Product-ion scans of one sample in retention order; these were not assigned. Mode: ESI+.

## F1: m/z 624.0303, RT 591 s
(393.970,2%)
(413.976,2%)
(455.985,3%)
(475.995,2%)
(477.990,6%)
(540.006,13%)
(558.017,4%)
(622.029,100%)
(624.032,2%)

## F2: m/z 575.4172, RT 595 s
(123.119,87%)
(233.076,87%)
(294.826,81%)
(326.916,91%)
(406.004,94%)
(407.264,96%)
(417.778,97%)
(419.818,87%)
(449.215,100%)
(511.223,81%)

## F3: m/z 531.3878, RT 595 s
(195.000,15%)
(212.023,13%)
(274.856,14%)
(337.318,13%)
(344.871,22%)
(390.098,15%)
(397.154,19%)
(410.488,14%)
(438.832,15%)
(531.383,100%)

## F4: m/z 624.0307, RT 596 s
(351.959,2%)
(393.971,3%)
(413.976,2%)
(455.988,3%)
(475.994,3%)
(477.989,6%)
(540.006,11%)
(558.015,4%)
(622.029,100%)
(624.032,3%)

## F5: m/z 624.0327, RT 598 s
(393.971,4%)
(475.991,4%)
(477.989,5%)
(540.005,11%)
(541.006,2%)
(558.016,4%)
(622.029,100%)
(624.035,2%)

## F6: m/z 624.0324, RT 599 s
(393.968,2%)
(413.976,3%)
(455.984,3%)
(475.991,3%)
(477.987,5%)
(540.005,13%)
(558.016,4%)
(622.029,100%)
(624.036,3%)

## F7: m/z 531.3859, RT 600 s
(143.015,14%)
(253.888,14%)
(321.911,14%)
(324.850,16%)
(338.851,16%)
(423.996,15%)
(452.185,15%)
(471.193,14%)
(476.061,14%)
(531.384,100%)

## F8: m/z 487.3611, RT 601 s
(176.993,12%)
(196.984,11%)
(262.932,11%)
(286.169,12%)
(289.823,13%)
(293.941,13%)
(300.871,13%)
(372.729,13%)
(408.828,11%)
(487.361,100%)

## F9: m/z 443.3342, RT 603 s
(132.175,9%)
(136.922,17%)
(202.055,9%)
(261.131,10%)
(298.861,10%)
(300.984,9%)
(323.220,14%)
(342.086,11%)
(356.217,10%)
(443.334,100%)

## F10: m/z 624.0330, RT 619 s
(393.971,3%)
(415.970,3%)
(455.987,3%)
(475.993,3%)
(477.989,4%)
(540.004,13%)
(541.006,2%)
(558.013,4%)
(622.029,100%)
(624.034,3%)

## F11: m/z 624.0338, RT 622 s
(393.970,3%)
(413.977,2%)
(415.971,2%)
(475.993,3%)
(477.988,5%)
(540.006,15%)
(558.014,4%)
(622.029,100%)
(624.034,2%)

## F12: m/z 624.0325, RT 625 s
(393.969,3%)
(413.976,3%)
(415.971,2%)
(455.985,3%)
(475.991,3%)
(477.989,5%)
(540.007,15%)
(558.015,3%)
(622.029,100%)
(624.032,2%)

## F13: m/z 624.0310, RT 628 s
(393.968,3%)
(413.976,3%)
(415.970,2%)
(455.984,2%)
(475.991,4%)
(477.988,4%)
(540.005,11%)
(558.016,5%)
(622.029,100%)
(624.035,3%)

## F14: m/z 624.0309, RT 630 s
(393.970,4%)
(415.972,2%)
(455.988,2%)
(475.994,3%)
(477.989,4%)
(540.006,11%)
(541.005,3%)
(558.013,5%)
(622.028,100%)
(624.029,3%)

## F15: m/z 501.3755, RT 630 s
(140.074,11%)
(199.143,9%)
(260.922,12%)
(302.904,10%)
(310.926,10%)
(354.960,10%)
(436.063,11%)
(443.245,10%)
(487.906,10%)
(501.375,100%)

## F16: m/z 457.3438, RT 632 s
(113.000,13%)
(115.009,10%)
(144.085,10%)
(228.977,12%)
(269.099,10%)
(280.884,11%)
(302.879,11%)
(378.112,11%)
(434.905,10%)
(457.346,100%)

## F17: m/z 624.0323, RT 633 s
(393.970,4%)
(413.978,3%)
(455.986,4%)
(475.991,4%)
(477.988,7%)
(540.006,13%)
(541.013,3%)
(558.016,5%)
(622.029,100%)
(624.033,3%)

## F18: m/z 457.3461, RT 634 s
(131.004,11%)
(265.095,10%)
(296.101,9%)
(313.198,10%)
(322.941,11%)
(325.787,9%)
(335.208,10%)
(338.862,12%)
(342.313,12%)
(457.350,100%)

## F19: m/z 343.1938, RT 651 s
(139.006,9%)
(159.048,9%)
(166.027,12%)
(184.041,12%)
(193.052,15%)
(211.063,11%)
(263.096,8%)
(287.129,9%)
(303.223,8%)
(343.194,100%)

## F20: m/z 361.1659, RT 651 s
(130.998,42%)
(153.020,35%)
(164.995,41%)
(168.977,40%)
(177.017,33%)
(179.001,44%)
(189.004,38%)
(225.039,49%)
(319.194,65%)
(337.200,100%)

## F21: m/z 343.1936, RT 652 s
(97.962,12%)
(163.148,13%)
(273.123,13%)
(303.215,15%)
(319.196,26%)
(320.197,22%)
(321.233,12%)
(337.204,49%)
(338.208,12%)
(343.194,100%)

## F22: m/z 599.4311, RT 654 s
(303.223,3%)
(319.193,70%)
(320.198,17%)
(321.223,5%)
(337.203,100%)
(338.207,16%)
(339.204,5%)
(341.189,2%)
(355.216,9%)
(356.223,2%)

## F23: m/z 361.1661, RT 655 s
(140.990,23%)
(152.995,18%)
(154.997,17%)
(170.996,17%)
(224.027,18%)
(319.194,100%)
(320.197,27%)
(325.220,16%)
(337.205,74%)
(338.205,17%)

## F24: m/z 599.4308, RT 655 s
(233.015,7%)
(319.194,90%)
(320.196,22%)
(321.201,9%)
(323.194,7%)
(337.204,100%)
(338.209,32%)
(339.206,12%)
(341.302,11%)
(356.229,8%)

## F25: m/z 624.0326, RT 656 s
(343.194,5%)
(393.970,3%)
(415.971,3%)
(455.987,3%)
(475.992,3%)
(477.988,6%)
(540.006,13%)
(558.015,4%)
(622.029,100%)
(624.031,2%)

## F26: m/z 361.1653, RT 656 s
(140.991,20%)
(185.008,24%)
(210.999,23%)
(211.025,26%)
(223.021,24%)
(319.193,93%)
(320.198,57%)
(335.191,20%)
(337.207,100%)
(338.204,19%)

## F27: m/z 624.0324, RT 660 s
(393.970,3%)
(455.986,2%)
(475.992,4%)
(477.989,4%)
(540.006,12%)
(541.005,2%)
(558.018,4%)
(622.029,100%)
(624.033,3%)

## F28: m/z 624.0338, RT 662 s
(331.953,3%)
(393.970,4%)
(413.974,2%)
(415.974,3%)
(475.994,3%)
(477.989,5%)
(540.005,14%)
(558.016,5%)
(622.030,100%)
(624.032,4%)

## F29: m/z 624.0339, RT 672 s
(393.970,4%)
(413.977,3%)
(455.986,3%)
(475.993,3%)
(477.989,7%)
(540.006,13%)
(541.006,2%)
(558.019,5%)
(622.029,100%)
(624.031,4%)

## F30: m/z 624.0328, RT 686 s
(393.970,3%)
(413.975,2%)
(415.973,2%)
(475.992,2%)
(477.988,5%)
(540.006,11%)
(558.015,5%)
(622.029,100%)
(624.031,3%)

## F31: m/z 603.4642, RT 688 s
(321.209,60%)
(322.215,20%)
(337.206,10%)
(338.207,6%)
(339.220,100%)
(340.224,27%)
(341.226,8%)
(357.231,34%)
(358.235,14%)
(359.226,6%)

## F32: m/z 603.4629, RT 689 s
(235.034,6%)
(319.195,15%)
(320.200,7%)
(321.209,70%)
(322.213,20%)
(337.204,12%)
(339.220,100%)
(340.222,16%)
(357.229,23%)
(358.233,9%)

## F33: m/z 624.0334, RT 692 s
(393.970,3%)
(413.978,3%)
(455.989,4%)
(475.994,4%)
(477.991,6%)
(540.006,15%)
(541.005,3%)
(558.016,4%)
(622.029,100%)
(624.031,3%)

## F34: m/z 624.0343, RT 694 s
(393.970,4%)
(415.971,2%)
(455.988,3%)
(475.994,3%)
(477.990,5%)
(540.005,14%)
(541.010,2%)
(558.018,4%)
(622.029,100%)
(624.036,3%)

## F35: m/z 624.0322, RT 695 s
(331.956,3%)
(393.972,4%)
(413.976,2%)
(415.970,3%)
(475.994,3%)
(477.990,6%)
(540.006,14%)
(558.015,5%)
(622.029,100%)
(624.036,3%)

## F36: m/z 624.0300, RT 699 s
(393.969,4%)
(413.980,2%)
(455.986,3%)
(475.991,3%)
(477.991,5%)
(540.006,13%)
(558.012,5%)
(622.029,100%)
(624.027,3%)

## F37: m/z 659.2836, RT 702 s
(350.337,12%)
(411.694,11%)
(413.959,10%)
(435.287,11%)
(444.143,9%)
(456.185,9%)
(491.112,9%)
(585.829,12%)
(616.176,10%)
(659.279,100%)

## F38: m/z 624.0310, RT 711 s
(393.970,4%)
(455.986,3%)
(475.991,3%)
(477.988,6%)
(540.006,12%)
(541.005,2%)
(558.018,6%)
(622.030,100%)
(624.029,3%)

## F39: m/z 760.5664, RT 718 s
(168.056,11%)
(184.072,100%)
(185.075,18%)
(274.093,13%)
(367.132,11%)
(367.430,11%)
(436.304,11%)
(509.283,11%)
(532.710,11%)
(577.508,12%)

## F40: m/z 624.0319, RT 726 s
(331.954,2%)
(393.971,3%)
(413.976,2%)
(455.986,3%)
(475.992,4%)
(477.989,6%)
(540.006,14%)
(558.015,5%)
(622.029,100%)
(624.032,3%)

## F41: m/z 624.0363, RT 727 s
(393.970,4%)
(413.977,2%)
(415.971,2%)
(455.989,3%)
(475.993,4%)
(477.990,6%)
(540.006,13%)
(558.016,6%)
(622.029,100%)
(624.035,2%)

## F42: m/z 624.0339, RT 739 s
(331.951,2%)
(393.969,4%)
(455.985,3%)
(475.994,2%)
(477.988,6%)
(540.004,12%)
(541.008,2%)
(558.013,6%)
(622.029,100%)
(624.034,3%)

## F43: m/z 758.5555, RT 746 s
(184.073,100%)
(185.104,8%)
(221.863,7%)
(223.886,7%)
(348.803,7%)
(514.937,8%)
(521.920,8%)
(591.672,8%)
(604.203,8%)
(756.547,10%)

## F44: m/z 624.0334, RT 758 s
(393.972,5%)
(413.969,3%)
(455.984,4%)
(475.993,4%)
(477.988,8%)
(540.004,14%)
(541.005,3%)
(558.015,6%)
(622.028,100%)
(624.031,3%)

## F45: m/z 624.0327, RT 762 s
(393.971,3%)
(413.979,3%)
(415.974,3%)
(475.993,2%)
(477.988,6%)
(540.005,14%)
(541.004,2%)
(558.015,5%)
(622.028,100%)
(624.031,4%)

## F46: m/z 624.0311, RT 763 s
(393.969,4%)
(413.976,3%)
(455.986,3%)
(475.995,3%)
(477.991,6%)
(540.006,16%)
(541.008,2%)
(558.016,5%)
(622.029,100%)
(624.031,3%)

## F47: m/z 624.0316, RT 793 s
(393.971,2%)
(415.974,2%)
(455.986,2%)
(475.995,3%)
(477.988,5%)
(540.004,13%)
(541.004,2%)
(558.016,4%)
(622.029,100%)
(624.034,3%)

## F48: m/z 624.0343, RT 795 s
(393.969,2%)
(413.975,2%)
(455.986,2%)
(475.993,3%)
(477.987,6%)
(540.006,11%)
(541.009,2%)
(558.016,3%)
(622.028,100%)
(624.032,2%)

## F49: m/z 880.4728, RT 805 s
(104.105,9%)
(104.133,7%)
(303.989,15%)
(305.980,100%)
(306.979,23%)
(307.982,13%)
(459.254,8%)
(481.234,8%)
(698.316,7%)
(880.463,42%)

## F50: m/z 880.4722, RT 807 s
(180.142,10%)
(184.084,11%)
(303.990,14%)
(305.980,100%)
(306.979,26%)
(307.984,13%)
(503.128,11%)
(503.341,13%)
(780.527,13%)
(880.473,51%)

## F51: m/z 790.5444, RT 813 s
(164.009,18%)
(184.072,100%)
(185.077,21%)
(186.080,14%)
(604.551,12%)
(605.553,40%)
(649.511,11%)
(653.538,22%)
(787.600,12%)
(790.534,14%)

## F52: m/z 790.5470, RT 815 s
(184.074,100%)
(185.073,27%)
(187.083,18%)
(267.264,9%)
(352.290,12%)
(603.540,14%)
(605.545,27%)
(649.510,18%)
(788.525,18%)
(790.537,19%)

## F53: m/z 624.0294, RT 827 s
(393.973,3%)
(455.984,2%)
(475.991,3%)
(477.989,5%)
(540.004,14%)
(541.007,3%)
(558.016,5%)
(622.029,100%)
(624.036,2%)

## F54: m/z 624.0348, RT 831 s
(393.971,3%)
(413.977,3%)
(455.987,3%)
(475.992,3%)
(477.987,5%)
(540.004,10%)
(541.007,3%)
(558.015,5%)
(622.029,100%)
(624.031,3%)

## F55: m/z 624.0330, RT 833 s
(393.971,3%)
(413.976,2%)
(475.993,3%)
(477.988,4%)
(540.008,12%)
(558.020,3%)
(622.029,100%)
(624.031,3%)

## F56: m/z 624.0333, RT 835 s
(393.969,3%)
(413.977,3%)
(415.970,3%)
(455.989,2%)
(475.997,2%)
(477.988,5%)
(540.006,12%)
(558.015,4%)
(622.030,100%)
(624.035,3%)

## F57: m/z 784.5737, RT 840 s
(146.982,16%)
(184.073,100%)
(185.078,9%)
(186.083,11%)
(230.093,6%)
(284.809,11%)
(451.234,6%)
(698.969,5%)
(723.506,6%)
(724.504,8%)

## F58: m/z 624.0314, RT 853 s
(393.972,4%)
(455.988,3%)
(475.994,3%)
(477.988,3%)
(540.005,13%)
(558.017,4%)
(622.029,100%)
(624.031,2%)

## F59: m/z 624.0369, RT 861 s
(331.951,3%)
(393.968,5%)
(413.977,3%)
(455.989,3%)
(475.994,4%)
(477.990,5%)
(540.007,16%)
(558.018,6%)
(622.029,100%)
(624.032,3%)

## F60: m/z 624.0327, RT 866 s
(393.973,3%)
(415.977,2%)
(455.986,2%)
(475.990,4%)
(477.988,5%)
(540.006,19%)
(541.006,3%)
(558.017,4%)
(622.029,100%)
(624.033,3%)

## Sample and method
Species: Homo sapiens
Acquired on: maXis
Preparation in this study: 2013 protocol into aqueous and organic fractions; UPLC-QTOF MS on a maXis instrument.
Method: aqueous extract, maXis
Material: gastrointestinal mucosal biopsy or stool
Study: Human dataset
